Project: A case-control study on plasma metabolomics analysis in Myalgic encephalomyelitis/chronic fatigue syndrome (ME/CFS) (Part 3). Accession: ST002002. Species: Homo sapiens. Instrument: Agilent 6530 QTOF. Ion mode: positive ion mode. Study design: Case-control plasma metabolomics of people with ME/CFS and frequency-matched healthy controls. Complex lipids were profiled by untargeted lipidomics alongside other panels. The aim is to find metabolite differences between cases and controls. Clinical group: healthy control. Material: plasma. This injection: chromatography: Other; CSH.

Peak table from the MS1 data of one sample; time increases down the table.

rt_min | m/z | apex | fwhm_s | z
7.67 | 275.274 | 2.7e3 | 11 | -
7.68 | 709.718 | 6.1e3 | 6 | 1
7.68 | 794.681 | 2.7e3 | 4 | 1
7.68 | 632.629 | 2.4e3 | 8 | -
7.69 | 666.645 | 6.2e3 | 6 | 1
7.69 | 644.596 | 3.0e3 | 6 | -
7.69 | 670.610 | 2.8e3 | 13 | 1
7.69 | 548.929 | 2.6e3 | 23 | -
7.70 | 228.106 | 4.7e3 | 5 | -
7.70 | 723.732 | 4.2e3 | 5 | -
7.70 | 835.681 | 3.4e3 | 7 | -
7.70 | 813.697 | 6.9e3 | 7 | -
7.70 | 606.614 | 4.1e3 | 3 | -
7.70 | 238.209 | 3.6e3 | 9 | -
7.70 | 138.906 | 3.1e3 | 24 | -
7.70 | 272.262 | 2.5e3 | 4 | -
7.72 | 667.643 | 2.6e3 | 2 | -
7.73 | 214.088 | 3.0e3 | 7 | -
7.73 | 159.031 | 2.5e3 | 5 | -
7.74 | 230.141 | 4.2e3 | 12 | -
7.74 | 656.595 | 2.9e3 | 5 | -
7.74 | 200.081 | 2.3e3 | 2 | -
7.75 | 369.351 | 4.9e3 | 7 | -
7.75 | 275.279 | 3.8e3 | 4 | -
7.75 | 684.636 | 3.2e3 | 7 | -
7.75 | 258.099 | 2.8e3 | 9 | -
7.75 | 533.910 | 2.6e3 | 7 | -
7.75 | 520.879 | 2.3e3 | 5 | -
7.75 | 370.349 | 2.3e3 | 3 | -
7.76 | 300.145 | 6.7e3 | 10 | -
7.76 | 450.356 | 2.7e3 | 12 | -
7.77 | 255.235 | 7.8e3 | 160 | 1
7.77 | 254.238 | 3.1e3 | 9 | -
7.77 | 198.179 | 2.3e3 | 5 | -
7.79 | 138.126 | 4.5e3 | 10 | -
7.79 | 650.631 | 2.7e3 | 7 | -
7.80 | 352.107 | 3.3e3 | 27 | -
7.80 | 196.866 | 2.5e3 | 4 | -
7.83 | 538.452 | 6.6e3 | 7 | 1
7.85 | 338.092 | 6.9e3 | 110 | -
7.85 | 662.644 | 3.1e3 | 7 | 1
7.85 | 200.074 | 2.9e3 | 6 | -
7.85 | 206.088 | 2.7e3 | 8 | -
7.85 | 454.233 | 2.3e3 | 14 | -
7.85 | 411.185 | 2.3e3 | 9 | -
7.86 | 651.650 | 2.4e3 | 5 | -
7.88 | 436.331 | 2.8e3 | 7 | -
7.89 | 480.390 | 2.5e3 | 8 | -
7.89 | 650.643 | 3.8e3 | 6 | -
7.89 | 258.096 | 3.0e3 | 8 | -
7.90 | 523.881 | 5.2e3 | 73 | 1
7.90 | 624.629 | 5.1e3 | 7 | -
7.90 | 752.566 | 3.0e3 | 3 | -
7.92 | 536.436 | 1.0e4 | 7 | 1
7.94 | 906.257 | 7.5e3 | 6 | -
7.94 | 909.257 | 3.4e3 | 5 | 1
7.94 | 668.652 | 3.7e3 | 7 | 1
7.95 | 464.377 | 3.8e3 | 31 | -
7.95 | 254.243 | 3.4e3 | 20 | -
7.95 | 256.819 | 3.1e3 | 28 | -
7.95 | 275.278 | 3.0e3 | 6 | -
7.95 | 411.181 | 2.8e3 | 9 | -
7.95 | 196.862 | 2.5e3 | 10 | -
7.95 | 254.821 | 2.3e3 | 8 | -
7.96 | 907.258 | 6.5e3 | 5 | -
7.96 | 230.139 | 3.8e3 | 20 | -
7.96 | 352.111 | 2.9e3 | 6 | -
7.97 | 908.258 | 6.2e3 | 5 | -
7.97 | 533.904 | 3.3e3 | 12 | -
7.97 | 390.283 | 2.3e3 | 5 | -
7.99 | 228.106 | 4.6e3 | 19 | -
7.99 | 138.125 | 3.9e3 | 19 | -
7.99 | 275.276 | 3.0e3 | 18 | -
7.99 | 350.249 | 2.7e3 | 7 | -
7.99 | 178.120 | 2.5e3 | 18 | -
7.99 | 638.634 | 3.6e3 | 7 | -
7.99 | 350.310 | 2.3e3 | 6 | -
8.00 | 300.148 | 5.5e3 | 23 | -
8.00 | 619.622 | 4.4e3 | 6 | 1
8.00 | 206.088 | 3.4e3 | 7 | -
8.00 | 648.629 | 2.4e3 | 11 | -
8.00 | 217.105 | 2.3e3 | 7 | -
8.01 | 238.210 | 3.5e3 | 10 | -
8.01 | 200.074 | 3.4e3 | 23 | -
8.01 | 737.748 | 3.4e3 | 6 | 1
8.01 | 302.146 | 3.0e3 | 13 | -
8.02 | 723.731 | 5.4e3 | 6 | 1
8.02 | 748.039 | 2.9e3 | 11 | -
8.02 | 658.604 | 2.8e3 | 4 | 1
8.03 | 618.616 | 8.6e3 | 6 | -
8.03 | 680.664 | 5.2e3 | 5 | 1
8.03 | 151.095 | 2.6e3 | 13 | -
8.03 | 195.220 | 2.5e3 | 11 | -
8.04 | 924.005 | 2.4e3 | 2 | -
8.05 | 369.350 | 3.2e3 | 4 | -
8.05 | 258.101 | 3.1e3 | 10 | -
8.05 | 219.204 | 2.6e3 | 8 | -
8.05 | 381.281 | 2.5e3 | 9 | -
8.06 | 413.267 | 3.9e3 | 24 | -
8.07 | 238.212 | 4.0e3 | 4 | -
8.07 | 480.396 | 3.0e3 | 6 | -
8.07 | 205.188 | 2.9e3 | 21 | -
8.07 | 254.821 | 2.9e3 | 9 | -
8.07 | 302.150 | 2.7e3 | 6 | -
8.08 | 230.139 | 3.6e3 | 4 | -
8.08 | 178.121 | 2.8e3 | 18 | -
8.08 | 254.240 | 2.7e3 | 3 | -
8.08 | 388.264 | 2.3e3 | 4 | -
8.09 | 252.226 | 3.7e3 | 46 | -
8.10 | 411.181 | 2.7e3 | 15 | -
8.10 | 134.100 | 2.3e3 | 14 | -
8.11 | 256.819 | 2.9e3 | 11 | -
8.11 | 276.200 | 2.6e3 | 2 | -
8.13 | 206.091 | 3.6e3 | 7 | -
8.13 | 238.210 | 3.5e3 | 12 | -
8.13 | 508.871 | 2.4e3 | 3 | -
8.14 | 242.224 | 6.1e3 | 53 | -
8.14 | 138.906 | 3.9e3 | 25 | -
8.14 | 230.143 | 3.1e3 | 4 | -
8.15 | 435.321 | 6.1e3 | 76 | -
8.15 | 712.678 | 3.4e3 | 6 | -
8.15 | 544.919 | 2.3e3 | 4 | -
8.15 | 219.206 | 2.3e3 | 16 | -
8.16 | 367.266 | 8.8e3 | 136 | -
8.16 | 726.695 | 3.9e3 | 7 | -
8.17 | 300.287 | 4.5e3 | 51 | -
8.17 | 199.170 | 3.5e3 | 5 | -
8.17 | 159.028 | 2.8e3 | 7 | -
8.17 | 165.110 | 2.8e3 | 3 | -
8.17 | 752.566 | 2.5e3 | 38 | -
8.17 | 140.903 | 2.4e3 | 35 | -
8.18 | 663.450 | 3.1e3 | 6 | -
8.18 | 254.824 | 2.8e3 | 9 | -
8.18 | 752.574 | 2.5e3 | 5 | -
8.19 | 642.600 | 5.0e3 | 6 | 1
8.19 | 206.087 | 3.4e3 | 4 | -
8.19 | 269.251 | 3.4e3 | 15 | -
8.19 | 607.566 | 3.0e3 | 7 | -
8.19 | 228.106 | 3.6e3 | 4 | -
8.19 | 638.641 | 2.5e3 | 6 | -
8.19 | 258.104 | 2.5e3 | 4 | -
8.20 | 144.174 | 1.0e4 | 305 | -
8.20 | 197.177 | 8.3e3 | 138 | -
8.20 | 254.243 | 2.9e3 | 6 | -
8.21 | 236.167 | 7.3e3 | 98 | -
8.22 | 165.112 | 3.0e3 | 17 | -
8.22 | 671.573 | 2.7e3 | 9 | -
8.22 | 454.229 | 2.5e3 | 27 | -
8.23 | 300.144 | 4.0e3 | 5 | -
8.24 | 300.149 | 4.8e3 | 4 | -
8.24 | 370.351 | 3.5e3 | 12 | -
8.24 | 450.353 | 2.4e3 | 11 | -
8.24 | 367.327 | 3.8e3 | 4 | -
8.24 | 151.098 | 2.9e3 | 9 | -
8.24 | 752.699 | 2.8e3 | 3 | -
8.24 | 239.146 | 2.7e3 | 5 | -
8.25 | 153.137 | 4.4e3 | 44 | -
8.25 | 254.242 | 3.2e3 | 13 | -
8.25 | 140.902 | 2.6e3 | 3 | -
8.26 | 766.706 | 3.5e3 | 6 | 1
8.26 | 256.822 | 3.0e3 | 10 | -
8.26 | 200.079 | 2.7e3 | 6 | -
8.27 | 138.128 | 3.5e3 | 7 | -
8.27 | 206.089 | 2.9e3 | 3 | -
8.28 | 369.350 | 8.7e3 | 11 | -
8.28 | 302.143 | 3.5e3 | 11 | -
8.28 | 258.100 | 2.8e3 | 14 | -
8.29 | 380.280 | 5.7e3 | 4 | -
8.29 | 242.226 | 5.0e3 | 13 | -
8.30 | 230.139 | 3.4e3 | 14 | -
8.30 | 464.379 | 3.3e3 | 10 | -
8.30 | 196.865 | 2.9e3 | 23 | -
8.31 | 752.753 | 5.1e3 | 6 | -
8.31 | 228.103 | 3.6e3 | 11 | -
8.33 | 751.763 | 9.0e3 | 6 | -
8.33 | 672.624 | 6.8e3 | 4 | 1
8.33 | 242.222 | 5.0e3 | 7 | -
8.33 | 300.150 | 4.7e3 | 2 | -
8.33 | 209.237 | 2.4e3 | 4 | -
8.35 | 352.111 | 2.9e3 | 11 | -
8.36 | 538.444 | 9.8e3 | 7 | -
8.36 | 187.058 | 5.9e3 | 3 | -
8.36 | 138.125 | 4.5e3 | 20 | -
8.36 | 684.618 | 2.5e3 | 2 | -
8.36 | 136.066 | 2.3e3 | 5 | -
8.37 | 535.426 | 3.5e3 | 5 | -
8.37 | 352.250 | 2.6e3 | 2 | -
8.38 | 267.252 | 6.1e3 | 4 | -
8.38 | 413.265 | 4.3e3 | 16 | -
8.38 | 450.362 | 2.8e3 | 10 | -
8.38 | 766.578 | 2.4e3 | 16 | -
8.38 | 302.146 | 3.5e3 | 8 | -
8.38 | 748.039 | 2.6e3 | 21 | -
8.38 | 196.863 | 2.3e3 | 13 | -
8.39 | 750.668 | 4.6e3 | 4 | -
8.39 | 254.823 | 2.5e3 | 11 | -
8.40 | 242.223 | 4.7e3 | 7 | -
8.40 | 352.107 | 3.9e3 | 5 | -
8.40 | 269.250 | 3.4e3 | 10 | -
8.41 | 242.122 | 3.8e3 | 13 | -
